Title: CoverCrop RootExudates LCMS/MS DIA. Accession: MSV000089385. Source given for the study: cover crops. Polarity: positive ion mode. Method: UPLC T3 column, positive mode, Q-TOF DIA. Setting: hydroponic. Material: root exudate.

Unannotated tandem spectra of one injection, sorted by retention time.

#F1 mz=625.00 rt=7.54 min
-----
593.3870 | 28.2
592.2571 | 18.1
591.2532 | 67.2
583.3077 | 17.7
505.3332 | 28.8
504.3217 | 18.8
503.3188 | 100.0
429.2473 | 15.6
429.1887 | 32.5
357.1700 | 11.9
335.2197 | 10.9
333.2046 | 16.8
312.2693 | 17.7
300.2687 | 32.5
298.2530 | 25.4
296.2390 | 11.1
294.2229 | 11.7
286.2539 | 25.5
284.2378 | 15.3
282.2233 | 14.0
280.2063 | 22.3
279.0940 | 28.9
270.2222 | 12.8
268.2063 | 22.2
266.1907 | 24.7
262.1617 | 10.0
256.2076 | 14.5
252.1744 | 11.4
236.1439 | 12.9
228.1401 | 11.3
221.1216 | 11.5
207.0660 | 12.9
201.0474 | 29.6
149.0242 | 10.1
91.0553 | 12.1
84.9599 | 33.9
-----

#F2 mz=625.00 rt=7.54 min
-----
601.3039 | 10.8
593.3878 | 30.2
592.2565 | 21.8
591.2534 | 91.4
583.3087 | 18.7
505.3325 | 30.9
504.3230 | 20.1
503.3190 | 100.0
497.2755 | 10.3
429.2446 | 10.9
429.1882 | 22.5
335.2206 | 15.2
333.2049 | 15.2
312.2688 | 18.9
300.2704 | 40.2
298.2529 | 33.0
294.2220 | 11.3
286.2532 | 28.1
284.2375 | 17.8
282.2220 | 17.6
280.2061 | 23.2
279.0940 | 36.7
270.2211 | 12.4
268.2069 | 19.1
266.1909 | 25.9
262.1617 | 11.4
256.2057 | 16.0
252.1763 | 13.2
236.1434 | 17.8
228.1380 | 12.4
222.1256 | 11.0
207.0659 | 12.7
201.0471 | 34.2
133.0866 | 11.1
91.0534 | 12.1
84.9599 | 37.6
-----

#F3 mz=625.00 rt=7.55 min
-----
593.3879 | 35.4
592.2587 | 20.8
591.2549 | 92.0
583.3067 | 12.0
560.2970 | 12.4
505.3348 | 31.6
504.3239 | 20.9
503.3190 | 100.0
497.2695 | 14.9
437.3399 | 12.1
335.2194 | 13.0
333.2039 | 20.9
315.1958 | 13.7
312.2687 | 23.3
300.2694 | 44.9
298.2534 | 34.2
296.2399 | 11.7
294.2206 | 11.8
288.2691 | 16.4
286.2534 | 29.9
284.2378 | 18.2
282.2240 | 20.2
280.2064 | 26.4
279.0942 | 34.4
268.2059 | 24.4
266.1908 | 25.7
262.1590 | 13.5
256.2069 | 15.7
252.1752 | 13.2
236.1445 | 23.1
228.1394 | 15.2
221.1210 | 13.6
207.0657 | 15.1
201.0478 | 36.5
91.0545 | 15.6
84.9603 | 44.5
-----

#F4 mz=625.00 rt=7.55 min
-----
593.3876 | 36.0
592.2587 | 19.5
591.2560 | 77.2
505.3321 | 30.5
504.3235 | 19.4
503.3196 | 100.0
497.2708 | 15.8
475.2461 | 12.6
437.3417 | 12.1
335.2195 | 14.1
333.2041 | 23.9
315.1971 | 14.6
312.2688 | 30.5
300.2692 | 52.9
298.2536 | 35.4
296.2382 | 12.0
288.2692 | 20.5
286.2531 | 29.5
284.2396 | 19.4
282.2233 | 20.9
280.2076 | 27.5
279.0946 | 40.5
268.2077 | 24.0
266.1914 | 23.5
262.1595 | 13.5
256.2064 | 13.4
252.1767 | 13.9
236.1435 | 26.2
221.1182 | 12.0
207.0663 | 18.3
201.0476 | 33.3
149.0248 | 15.8
128.0624 | 10.9
115.0557 | 11.9
91.0549 | 13.9
84.9602 | 45.6
-----

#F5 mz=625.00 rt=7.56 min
-----
601.3085 | 14.3
593.3881 | 36.0
591.3036 | 23.4
591.2577 | 57.8
505.3340 | 29.1
504.3227 | 18.9
503.3192 | 100.0
475.2444 | 29.6
335.2198 | 17.0
333.2050 | 28.4
317.1358 | 14.0
312.2696 | 29.8
300.2697 | 55.4
298.2535 | 37.4
296.2391 | 15.8
288.2684 | 22.3
286.2543 | 28.0
284.2379 | 20.0
282.2219 | 21.9
280.2061 | 31.1
279.0943 | 43.8
278.1905 | 14.1
272.2386 | 13.3
268.2062 | 25.0
266.1917 | 27.8
265.1085 | 12.5
262.1598 | 15.1
252.1767 | 19.3
250.1574 | 13.1
236.1444 | 39.0
221.1199 | 20.1
207.0647 | 18.1
201.0469 | 43.2
95.0861 | 12.3
91.0560 | 13.5
84.9601 | 47.6
-----

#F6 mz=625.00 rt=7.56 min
-----
593.3885 | 40.7
591.2981 | 25.0
591.2541 | 29.0
569.1994 | 13.8
560.2965 | 14.5
505.3323 | 27.3
504.3230 | 19.6
503.3193 | 100.0
476.2462 | 16.7
475.2429 | 75.4
467.2530 | 15.0
339.1229 | 14.0
335.2198 | 21.2
333.2034 | 28.3
312.2696 | 30.0
300.2679 | 54.7
298.2533 | 42.7
288.2692 | 28.9
286.2533 | 34.9
284.2379 | 24.9
282.2217 | 24.2
280.2074 | 39.4
279.0938 | 43.6
278.1906 | 14.9
270.2226 | 13.8
268.2066 | 25.2
266.1913 | 27.0
262.1608 | 16.4
252.1747 | 19.8
236.1437 | 45.3
221.1205 | 25.4
207.0657 | 22.0
201.0467 | 44.4
149.0239 | 17.7
91.0550 | 15.9
84.9596 | 48.5
-----

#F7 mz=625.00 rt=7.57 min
-----
593.3875 | 35.7
591.2953 | 26.3
569.2028 | 14.1
505.3321 | 25.6
504.3229 | 13.2
503.3183 | 70.5
476.2448 | 19.9
475.2411 | 100.0
467.2516 | 14.9
339.1229 | 18.4
335.2199 | 22.9
333.2043 | 21.5
312.2691 | 28.0
300.2688 | 45.0
298.2531 | 37.0
296.2380 | 12.6
288.2691 | 18.6
286.2531 | 22.6
284.2381 | 21.3
282.2222 | 22.2
280.2068 | 28.1
279.0935 | 38.1
268.2060 | 22.0
266.1898 | 15.7
265.1101 | 15.0
254.1915 | 11.7
252.1755 | 21.0
237.1500 | 14.7
236.1430 | 55.6
222.1262 | 11.9
221.1181 | 20.8
207.0662 | 20.0
201.0470 | 38.4
149.0243 | 18.4
91.0534 | 13.9
84.9600 | 47.5
-----

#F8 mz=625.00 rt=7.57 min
-----
593.3871 | 22.7
591.2971 | 12.1
505.3337 | 15.6
504.3231 | 10.7
503.3186 | 46.7
476.2448 | 20.0
475.2415 | 100.0
343.2099 | 12.5
339.1230 | 20.6
335.2207 | 15.5
333.2030 | 16.8
333.1053 | 11.3
312.2688 | 20.2
306.2905 | 9.5
300.2691 | 36.7
298.2534 | 25.8
288.2694 | 15.6
286.2533 | 19.0
284.2382 | 13.4
282.2220 | 17.4
280.2055 | 20.3
279.0944 | 32.4
270.2221 | 9.7
268.2062 | 18.3
266.1911 | 14.5
252.1746 | 17.3
237.1465 | 10.9
236.1436 | 53.7
222.1271 | 9.7
221.1188 | 19.2
207.0672 | 15.8
201.0466 | 29.6
149.0243 | 10.8
133.0884 | 9.4
91.0541 | 10.3
84.9597 | 32.6
-----

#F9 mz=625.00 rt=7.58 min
-----
593.3851 | 19.0
505.3323 | 12.8
503.3191 | 41.1
476.2443 | 19.5
475.2415 | 100.0
349.1918 | 10.6
343.2088 | 13.0
339.1216 | 26.4
335.2207 | 15.3
333.2033 | 13.0
333.1052 | 13.2
312.2691 | 20.6
306.2906 | 13.7
300.2686 | 31.5
298.2533 | 25.0
295.1315 | 8.9
288.2691 | 9.3
286.2543 | 18.7
284.2369 | 11.6
282.2220 | 12.0
280.2072 | 18.8
279.0941 | 26.6
270.2223 | 9.3
268.2061 | 18.5
266.1908 | 13.3
252.1750 | 19.9
237.1479 | 16.9
236.1435 | 70.8
222.1272 | 9.1
221.1195 | 20.7
207.0659 | 13.2
201.0472 | 28.3
149.0246 | 10.0
133.0871 | 9.9
91.0545 | 11.6
84.9602 | 30.0
-----

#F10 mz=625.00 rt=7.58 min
-----
609.1602 | 9.3
593.3874 | 16.9
505.3326 | 11.6
503.3184 | 29.8
476.2444 | 18.5
475.2417 | 95.9
343.2084 | 14.3
339.1219 | 35.1
335.2194 | 15.7
333.2028 | 13.8
333.1051 | 16.8
312.2692 | 24.0
306.2910 | 16.2
300.2694 | 40.4
298.2542 | 25.0
296.2371 | 9.0
295.1305 | 10.7
288.2693 | 11.7
286.2517 | 16.4
284.2373 | 12.3
282.2226 | 13.6
280.2068 | 18.4
279.0928 | 25.6
268.2061 | 14.9
266.1918 | 14.5
252.1748 | 21.8
237.1469 | 21.0
236.1438 | 100.0
221.1195 | 24.9
207.0667 | 13.0
201.0475 | 27.0
149.0242 | 11.4
133.0861 | 9.0
105.0706 | 9.1
91.0548 | 12.1
84.9597 | 28.5
-----

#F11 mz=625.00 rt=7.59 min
-----
593.3889 | 11.9
582.3085 | 7.8
503.3200 | 24.7
476.2462 | 11.8
475.2417 | 58.0
349.1923 | 9.4
343.2092 | 10.1
339.1225 | 24.8
335.2195 | 10.9
333.2038 | 10.5
333.1049 | 12.7
312.2682 | 22.0
306.2908 | 11.1
300.2683 | 30.7
298.2535 | 20.2
295.1305 | 10.0
294.2229 | 7.8
288.2695 | 9.0
286.2535 | 12.4
284.2389 | 10.8
282.2217 | 10.3
280.2071 | 15.0
279.0936 | 21.7
268.2061 | 15.7
266.1896 | 8.7
252.1758 | 21.6
250.1597 | 8.1
237.1479 | 19.1
236.1440 | 100.0
221.1198 | 22.7
220.1127 | 9.9
207.0657 | 9.6
201.0469 | 22.7
149.0239 | 7.8
91.0546 | 9.9
84.9600 | 25.4
-----

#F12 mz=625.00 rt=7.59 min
-----
593.3866 | 9.8
582.3102 | 7.7
503.3183 | 22.4
475.2420 | 35.4
452.2765 | 8.3
409.1826 | 10.5
349.1957 | 9.1
343.2080 | 8.7
339.1225 | 19.3
335.2187 | 9.7
333.2036 | 9.3
333.1048 | 9.8
312.2686 | 27.1
300.2692 | 32.5
298.2536 | 19.4
295.1306 | 9.2
288.2683 | 8.3
286.2536 | 12.9
284.2377 | 10.3
282.2222 | 10.6
280.2060 | 14.1
279.0939 | 22.6
270.2237 | 7.8
268.2061 | 13.0
266.1896 | 11.7
256.2057 | 8.8
252.1751 | 19.3
250.1597 | 8.4
237.1482 | 20.3
236.1436 | 100.0
221.1199 | 24.7
201.0474 | 22.3
149.0243 | 8.1
115.0548 | 7.5
91.0544 | 10.3
84.9597 | 23.6
-----

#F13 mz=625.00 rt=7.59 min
-----
582.3109 | 8.3
503.3186 | 15.8
475.2435 | 19.6
452.2763 | 8.5
409.1809 | 15.8
339.1222 | 14.9
335.2195 | 8.3
333.2035 | 10.5
333.1060 | 8.9
323.1832 | 10.5
312.2695 | 27.1
302.2841 | 7.8
300.2684 | 33.7
298.2533 | 18.5
295.1327 | 7.8
288.2699 | 8.8
286.2523 | 9.7
284.2371 | 9.5
282.2234 | 8.2
280.2061 | 13.4
279.0936 | 24.0
268.2072 | 15.9
266.1902 | 10.9
256.2067 | 10.4
254.1920 | 8.7
252.1750 | 17.0
250.1586 | 9.4
237.1473 | 18.5
236.1440 | 100.0
221.1202 | 22.3
220.1128 | 7.7
207.0662 | 9.8
201.0474 | 25.8
133.0878 | 8.1
91.0546 | 9.9
84.9600 | 23.7
-----

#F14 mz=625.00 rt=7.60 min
-----
503.3186 | 15.2
475.2430 | 10.9
452.2717 | 7.5
437.1934 | 8.4
409.1818 | 23.5
357.2058 | 8.0
349.1941 | 7.8
339.1216 | 10.9
335.2187 | 10.4
333.2042 | 9.8
323.1832 | 13.4
312.2693 | 27.1
302.2844 | 8.9
300.2686 | 35.7
298.2531 | 20.2
288.2686 | 8.5
286.2549 | 14.5
284.2390 | 9.9
282.2219 | 8.0
280.2052 | 15.1
279.0939 | 25.6
268.2064 | 16.9
266.1904 | 12.1
256.2068 | 15.3
252.1746 | 16.4
250.1594 | 15.0
237.1466 | 17.6
236.1437 | 100.0
221.1200 | 26.0
220.1142 | 9.1
207.0663 | 8.6
201.0468 | 24.2
165.0912 | 8.1
133.0877 | 7.5
91.0547 | 10.0
84.9602 | 24.8
-----

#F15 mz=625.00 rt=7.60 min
-----
503.3184 | 18.9
437.1946 | 9.6
409.1807 | 38.2
373.1986 | 13.1
357.2032 | 10.3
351.2137 | 10.1
339.1221 | 9.1
335.2193 | 11.2
333.2044 | 14.7
323.1823 | 14.3
312.2690 | 29.3
302.2847 | 8.9
300.2694 | 34.1
298.2538 | 22.4
288.2700 | 8.8
286.2537 | 15.5
284.2383 | 11.6
282.2227 | 10.9
280.2056 | 18.8
279.0943 | 28.2
268.2071 | 24.1
266.1912 | 15.6
256.2070 | 18.3
254.1905 | 9.9
252.1743 | 13.8
250.1597 | 21.7
237.1467 | 16.6
236.1440 | 100.0
221.1196 | 23.5
220.1126 | 9.7
207.0667 | 12.7
201.0462 | 23.8
105.0698 | 9.5
100.0761 | 9.8
91.0548 | 13.2
84.9601 | 27.6
-----

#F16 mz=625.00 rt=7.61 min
-----
503.3184 | 19.6
437.1941 | 11.9
409.1795 | 69.1
373.1986 | 16.5
357.2054 | 13.2
354.2232 | 14.7
351.2073 | 22.5
349.2000 | 11.6
335.2184 | 11.7
333.2035 | 17.8
323.1830 | 17.2
312.2692 | 40.3
300.2687 | 38.6
298.2539 | 30.3
286.2529 | 20.9
284.2386 | 15.8
282.2207 | 13.7
280.2061 | 23.4
279.0939 | 39.0
268.2067 | 31.0
266.1905 | 19.6
265.1097 | 12.4
256.2049 | 24.0
254.1915 | 13.5
252.1741 | 16.7
250.1594 | 29.1
237.1477 | 19.5
236.1435 | 100.0
234.1285 | 12.6
221.1201 | 29.1
207.0668 | 14.5
201.0468 | 35.9
105.0712 | 13.1
95.0862 | 11.8
91.0546 | 18.9
84.9600 | 35.8
-----

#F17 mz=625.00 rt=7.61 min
-----
503.3194 | 27.5
411.1764 | 20.5
410.1839 | 19.4
409.1786 | 100.0
397.1858 | 20.6
373.1981 | 30.0
354.2243 | 41.4
351.2063 | 55.8
335.2211 | 20.1
333.2052 | 26.4
323.1830 | 18.3
312.2690 | 60.7
300.2687 | 48.9
298.2538 | 36.3
296.2378 | 17.5
288.2690 | 16.2
286.2537 | 26.1
284.2371 | 19.5
282.2239 | 20.3
280.2063 | 32.0
279.0934 | 52.6
268.2066 | 44.4
266.1895 | 24.2
256.2059 | 38.3
254.1916 | 17.6
252.1763 | 23.8
250.1594 | 36.0
237.1481 | 20.8
236.1438 | 90.3
221.1202 | 32.6
207.0665 | 19.3
201.0473 | 49.3
105.0705 | 15.0
100.0759 | 16.3
91.0548 | 23.5
84.9599 | 55.5
-----

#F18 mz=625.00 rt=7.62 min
-----
503.3192 | 19.3
439.3568 | 27.3
411.1743 | 14.6
410.1804 | 13.2
409.1783 | 81.4
397.1848 | 26.8
373.1976 | 24.7
357.2056 | 15.2
354.2251 | 42.5
352.2091 | 17.9
351.2048 | 100.0
335.2199 | 18.9
333.2046 | 21.2
312.2684 | 49.4
300.2686 | 44.6
298.2530 | 33.3
286.2533 | 22.9
284.2378 | 19.2
282.2234 | 16.5
280.2054 | 27.9
279.0945 | 40.6
268.2054 | 38.1
266.1908 | 29.1
256.2068 | 33.5
254.1913 | 17.2
252.1757 | 16.9
250.1593 | 22.9
236.1430 | 47.1
221.1192 | 19.3
207.0655 | 16.6
201.0473 | 40.1
200.2014 | 13.6
119.0846 | 13.4
105.0708 | 13.9
91.0541 | 19.1
84.9599 | 47.4
-----

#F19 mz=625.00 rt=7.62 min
-----
597.3755 | 15.9
509.1444 | 9.6
490.7360 | 9.1
490.2321 | 15.1
440.3615 | 11.9
439.3566 | 42.3
421.3459 | 13.9
409.1796 | 40.2
397.1837 | 21.3
373.1993 | 13.2
357.2051 | 11.8
354.2266 | 29.8
352.2097 | 21.1
351.2051 | 100.0
335.2172 | 8.1
333.2034 | 9.7
312.2689 | 26.9
300.2689 | 24.2
298.2536 | 20.8
294.2233 | 9.4
286.2540 | 12.6
284.2379 | 10.7
282.2221 | 12.4
280.2066 | 15.0
279.0942 | 26.3
268.2068 | 19.8
266.1909 | 17.8
256.2068 | 17.6
252.1741 | 8.6
250.1593 | 11.6
236.1436 | 19.2
221.1194 | 10.7
207.0653 | 9.8
201.0464 | 24.1
91.0546 | 12.3
84.9599 | 26.6
-----

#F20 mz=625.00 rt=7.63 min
-----
615.3907 | 8.3
611.3047 | 13.6
597.3765 | 24.3
509.1419 | 9.6
490.7328 | 9.2
490.2328 | 22.4
440.3606 | 23.2
439.3568 | 77.7
422.3509 | 8.9
421.3470 | 28.7
409.1783 | 20.0
397.1846 | 17.5
373.1986 | 7.4
357.2035 | 13.0
354.2247 | 22.7
352.2069 | 18.0
351.2044 | 100.0
312.2685 | 19.6
300.2680 | 16.5
298.2536 | 14.3
286.2542 | 9.5
282.2229 | 8.4
280.2070 | 10.6
279.0944 | 17.0
268.2065 | 14.0
266.1907 | 15.9
256.2080 | 9.6
254.1905 | 7.4
250.1604 | 7.7
236.1440 | 9.7
221.1208 | 8.1
207.0666 | 7.6
201.0471 | 17.0
148.0401 | 9.3
91.0547 | 9.4
84.9603 | 18.7
-----

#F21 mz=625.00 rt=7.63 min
-----
615.3874 | 11.7
612.3078 | 7.6
611.3048 | 31.5
598.3826 | 10.3
597.3781 | 30.6
509.1440 | 11.5
490.7349 | 13.5
490.2327 | 27.7
440.3611 | 30.9
439.3572 | 100.0
422.3506 | 9.1
421.3469 | 37.3
409.1795 | 10.3
397.1834 | 14.3
357.2044 | 13.5
354.2248 | 13.3
352.2076 | 17.0
351.2047 | 95.3
312.2690 | 12.5
300.2691 | 14.4
298.2535 | 11.6
282.2225 | 6.3
280.2058 | 8.6
279.0934 | 14.6
268.2072 | 9.1
266.1906 | 16.5
265.1073 | 5.9
254.1917 | 6.1
236.1454 | 6.2
221.1235 | 6.3
201.0471 | 15.2
148.0398 | 7.7
130.0295 | 6.5
105.0706 | 6.1
91.0547 | 7.1
84.9597 | 13.7
-----

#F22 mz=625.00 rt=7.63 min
-----
615.3893 | 13.0
612.3079 | 12.7
611.3043 | 44.7
603.4250 | 4.8
598.3832 | 11.0
597.3777 | 30.0
509.1421 | 13.2
491.2371 | 5.5
490.7340 | 12.8
490.2319 | 24.3
457.3693 | 5.1
440.3607 | 30.1
439.3573 | 100.0
422.3499 | 10.1
421.3463 | 36.8
409.1802 | 5.8
397.1847 | 9.7
357.2044 | 14.0
354.2264 | 5.8
352.2076 | 14.0
351.2045 | 72.1
312.2690 | 7.6
300.2693 | 11.0
298.2539 | 8.9
286.2543 | 4.9
282.2219 | 4.7
280.2073 | 7.2
279.0935 | 9.4
268.2057 | 6.4
266.1909 | 19.5
265.1059 | 5.5
245.1909 | 4.9
201.0479 | 9.8
148.0399 | 5.9
91.0547 | 6.3
84.9602 | 10.7
-----

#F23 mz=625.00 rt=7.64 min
-----
615.3884 | 11.1
612.3072 | 14.5
611.3039 | 55.0
603.4280 | 5.2
598.3812 | 10.8
597.3773 | 31.9
509.1416 | 14.6
491.2383 | 5.0
490.7342 | 11.8
490.2315 | 24.3
481.0881 | 4.3
457.3668 | 5.1
440.3606 | 30.8
439.3569 | 100.0
422.3492 | 9.8
421.3461 | 35.4
397.1848 | 8.0
357.2036 | 15.2
352.2085 | 11.8
351.2044 | 58.8
312.2685 | 7.5
300.2688 | 10.3
298.2529 | 7.0
280.2068 | 5.5
279.0944 | 8.8
268.2059 | 5.6
266.1902 | 23.3
265.1074 | 5.3
254.1907 | 4.3
245.1920 | 4.3
236.1439 | 4.4
207.0659 | 4.7
201.0474 | 9.5
115.0550 | 4.3
91.0543 | 5.0
84.9597 | 8.6
-----

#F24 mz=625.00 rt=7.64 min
-----
615.3892 | 11.8
613.3122 | 4.6
612.3063 | 18.7
611.3036 | 64.3
598.3809 | 10.0
597.3778 | 31.4
509.1421 | 18.3
490.7333 | 11.9
490.2313 | 23.3
440.3605 | 29.8
439.3568 | 100.0
422.3506 | 8.9
421.3465 | 34.3
397.1854 | 9.5
358.2120 | 4.6
357.2035 | 21.2
352.2087 | 9.5
351.2046 | 51.2
335.2197 | 5.5
312.2704 | 9.1
300.2691 | 12.8
298.2535 | 9.6
280.2072 | 7.7
279.0948 | 11.7
268.2048 | 7.5
267.1942 | 7.8
266.1906 | 37.2
265.1068 | 7.2
254.1925 | 4.7
236.1437 | 4.7
222.1275 | 4.7
208.1126 | 5.0
207.0661 | 5.1
201.0469 | 11.3
91.0543 | 6.0
84.9603 | 11.4
-----

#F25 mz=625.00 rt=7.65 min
-----
615.3897 | 12.3
612.3070 | 21.5
611.3035 | 76.7
598.3830 | 9.6
597.3769 | 30.3
509.1411 | 22.5
490.7332 | 13.2
490.2312 | 28.4
440.3597 | 26.7
439.3570 | 100.0
425.1794 | 13.2
422.3509 | 8.1
421.3463 | 36.4
397.1838 | 11.5
357.2035 | 30.3
354.2239 | 10.3
352.2090 | 10.0
351.2046 | 51.8
335.2205 | 7.0
312.2690 | 14.0
300.2685 | 18.6
298.2533 | 13.8
286.2539 | 7.2
280.2069 | 10.4
279.0942 | 17.3
268.2057 | 11.8
267.1938 | 12.1
266.1905 | 62.2
265.1077 | 9.3
236.1452 | 8.1
222.1280 | 8.7
208.1109 | 8.3
207.0652 | 7.5
201.0467 | 18.8
91.0546 | 8.3
84.9600 | 18.4
-----

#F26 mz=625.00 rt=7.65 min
-----
615.3887 | 9.1
612.3079 | 20.7
611.3035 | 72.4
597.3777 | 23.7
509.1432 | 28.0
490.7357 | 13.1
490.2316 | 23.6
440.3618 | 22.9
439.3571 | 85.5
425.1786 | 32.7
421.3473 | 26.7
397.1842 | 18.9
358.2090 | 10.2
357.2042 | 50.1
354.2255 | 32.2
351.2054 | 41.4
312.2691 | 20.5
300.2696 | 33.6
298.2542 | 18.7
286.2535 | 9.3
282.2215 | 9.7
280.2074 | 17.1
279.0938 | 24.8
268.2049 | 18.5
267.1945 | 17.0
266.1905 | 100.0
265.1074 | 9.7
252.1759 | 9.9
236.1447 | 8.7
222.1283 | 14.6
208.1127 | 13.2
207.0664 | 13.1
201.0472 | 23.3
149.0247 | 11.3
91.0546 | 11.5
84.9598 | 24.7
-----

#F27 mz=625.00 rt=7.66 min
-----
612.3079 | 11.7
611.3035 | 45.2
597.3771 | 14.6
536.3181 | 13.5
509.1425 | 20.8
490.2322 | 17.4
440.3597 | 10.7
439.3568 | 47.0
426.1819 | 13.4
425.1790 | 63.5
421.3480 | 14.4
397.1836 | 24.0
357.2035 | 48.1
354.2253 | 59.9
351.2061 | 24.4
335.2206 | 10.2
333.2065 | 10.9
312.2698 | 24.2
300.2695 | 40.5
298.2530 | 20.0
284.2373 | 10.2
282.2228 | 11.8
280.2072 | 18.0
279.0936 | 19.7
268.2059 | 20.7
267.1945 | 17.9
266.1905 | 100.0
265.1084 | 10.8
252.1780 | 16.3
222.1274 | 18.7
208.1120 | 13.1
207.0667 | 15.3
201.0475 | 24.2
149.0241 | 12.2
91.0550 | 12.8
84.9599 | 25.0
-----

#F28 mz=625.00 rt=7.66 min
-----
611.3041 | 26.5
536.3202 | 20.0
509.1414 | 12.9
439.3566 | 22.6
426.1819 | 17.8
425.1781 | 100.0
397.1845 | 26.8
358.2096 | 11.3
357.2035 | 53.4
355.2291 | 15.0
354.2252 | 97.1
351.2084 | 13.3
335.2201 | 10.7
333.2022 | 9.9
312.2694 | 20.5
300.2687 | 39.1
298.2536 | 24.7
286.2534 | 12.3
284.2373 | 11.9
282.2220 | 13.5
280.2070 | 22.8
279.0937 | 27.4
268.2058 | 27.1
267.1931 | 16.9
266.1908 | 99.6
252.1765 | 15.5
250.1591 | 17.2
222.1275 | 29.0
208.1125 | 11.8
207.1052 | 9.7
207.0654 | 15.4
201.0475 | 26.3
200.2020 | 14.7
149.0239 | 11.2
91.0547 | 13.1
84.9601 | 27.9
-----

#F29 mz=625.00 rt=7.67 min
-----
611.3058 | 10.8
536.3207 | 18.2
509.1431 | 6.6
439.3586 | 6.8
426.1811 | 19.0
425.1783 | 100.0
397.1840 | 18.7
373.2454 | 8.8
372.2425 | 44.5
358.2105 | 9.6
357.2041 | 43.9
355.2284 | 13.1
354.2251 | 81.5
335.2170 | 6.7
312.2681 | 12.9
300.2685 | 24.3
298.2529 | 16.0
286.2539 | 8.1
284.2375 | 7.8
282.2215 | 8.0
280.2063 | 13.3
279.0941 | 20.8
268.2058 | 20.3
267.1940 | 9.8
266.1903 | 58.1
252.1768 | 10.7
250.1586 | 12.5
222.1282 | 23.8
208.1110 | 6.2
207.1039 | 8.1
207.0664 | 9.9
201.0467 | 17.5
200.2014 | 13.4
149.0240 | 8.1
91.0547 | 7.9
84.9597 | 19.3
-----

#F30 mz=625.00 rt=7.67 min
-----
536.3203 | 5.7
426.1820 | 7.0
425.1785 | 33.3
397.1837 | 6.2
373.2464 | 27.1
372.2435 | 100.0
357.2055 | 15.5
356.2129 | 7.2
354.2253 | 24.2
312.2687 | 4.5
300.2690 | 6.8
298.2547 | 5.6
280.2061 | 4.2
279.0950 | 6.1
268.2049 | 6.0
266.1906 | 14.0
250.1589 | 4.3
222.1278 | 7.9
201.0468 | 5.2
84.9597 | 5.8
-----

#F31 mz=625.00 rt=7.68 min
-----
373.2475 | 23.6
372.2434 | 100.0
357.2138 | 8.1
356.2123 | 17.7
-----

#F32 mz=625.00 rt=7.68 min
-----
373.2466 | 24.1
372.2436 | 100.0
357.2158 | 4.6
356.2123 | 11.3
-----

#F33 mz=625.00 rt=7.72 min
-----
373.2468 | 24.2
372.2432 | 100.0
356.2118 | 4.1
329.1365 | 16.0
105.0337 | 4.7
-----

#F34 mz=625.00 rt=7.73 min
-----
373.2464 | 20.1
372.2435 | 100.0
356.2119 | 4.0
330.1389 | 5.9
329.1364 | 27.4
105.0336 | 7.8
-----

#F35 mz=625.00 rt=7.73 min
-----
464.2693 | 5.4
425.1777 | 4.0
373.2465 | 26.7
372.2430 | 100.0
356.2117 | 7.2
330.1392 | 16.3
329.1362 | 79.9
169.1012 | 5.4
154.0771 | 5.7
153.0695 | 4.5
141.0700 | 6.4
128.0619 | 4.9
105.0336 | 22.6
77.0386 | 5.6
-----

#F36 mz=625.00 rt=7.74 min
-----
464.2701 | 5.1
441.2249 | 4.2
425.1785 | 5.0
373.2463 | 22.4
372.2433 | 83.2
356.2126 | 5.7
330.1393 | 18.3
329.1363 | 100.0
169.1011 | 6.6
154.0775 | 6.8
153.0695 | 5.1
141.0698 | 7.3
128.0622 | 5.5
105.0337 | 26.0
77.0387 | 6.9
-----

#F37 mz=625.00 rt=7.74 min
-----
464.2692 | 4.1
441.2241 | 8.7
425.1770 | 4.9
373.2458 | 18.8
372.2430 | 69.4
356.2125 | 4.9
330.1389 | 17.5
329.1357 | 100.0
169.1012 | 6.6
154.0770 | 5.8
153.0694 | 4.8
141.0699 | 7.0
128.0618 | 5.4
105.0335 | 24.9
77.0386 | 6.1
-----

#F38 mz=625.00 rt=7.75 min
-----
536.3179 | 4.3
441.2242 | 17.6
425.1776 | 7.0
373.2460 | 19.7
372.2430 | 71.2
356.2138 | 5.3
330.1387 | 17.1
329.1357 | 100.0
279.0936 | 4.0
169.1008 | 6.3
154.0771 | 5.9
153.0692 | 4.9
141.0699 | 7.2
128.0621 | 5.7
115.0543 | 4.0
105.0335 | 24.7
84.9599 | 4.4
77.0387 | 5.9
-----

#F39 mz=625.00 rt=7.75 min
-----
569.1995 | 6.2
536.3188 | 13.3
442.2277 | 6.5
441.2243 | 31.8
425.1782 | 13.5
404.2314 | 5.8
399.1990 | 6.3
373.2458 | 26.5
372.2434 | 89.8
357.2079 | 7.4
356.2134 | 6.4
355.2271 | 6.2
330.1394 | 16.4
329.1360 | 100.0
327.2316 | 4.4
312.2682 | 4.5
300.2691 | 6.7
279.0937 | 5.4
268.2066 | 5.5
266.1888 | 5.4
236.1443 | 4.6
201.0471 | 5.6
169.1012 | 6.7
154.0773 | 5.2
153.0691 | 4.9
143.0854 | 4.7
141.0703 | 7.1
129.0695 | 5.3
128.0619 | 5.4
115.0544 | 4.3
105.0335 | 22.4
91.0543 | 5.1
84.9598 | 7.6
77.0386 | 5.9
-----

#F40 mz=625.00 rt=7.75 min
-----
569.1989 | 9.4
537.3231 | 6.6
536.3190 | 22.3
442.2289 | 8.5
441.2245 | 38.1
426.1813 | 4.8
425.1775 | 24.9
404.2294 | 6.2
399.1973 | 7.3
373.2459 | 29.0
372.2433 | 100.0
357.2065 | 13.6
356.2154 | 7.5
355.2243 | 7.9
330.1392 | 11.3
329.1358 | 71.5
313.1432 | 5.5
312.2687 | 7.7
300.2685 | 7.2
298.2529 | 4.6
280.2055 | 5.7
279.0934 | 10.1
268.2061 | 7.2
266.1907 | 7.9
236.1423 | 5.6
201.0470 | 8.7
169.1009 | 5.2
152.1069 | 5.2
143.0856 | 4.6
141.0706 | 7.0
129.0684 | 4.7
128.0628 | 6.4
115.0547 | 5.1
105.0336 | 18.4
91.0539 | 6.6
84.9599 | 9.7
-----
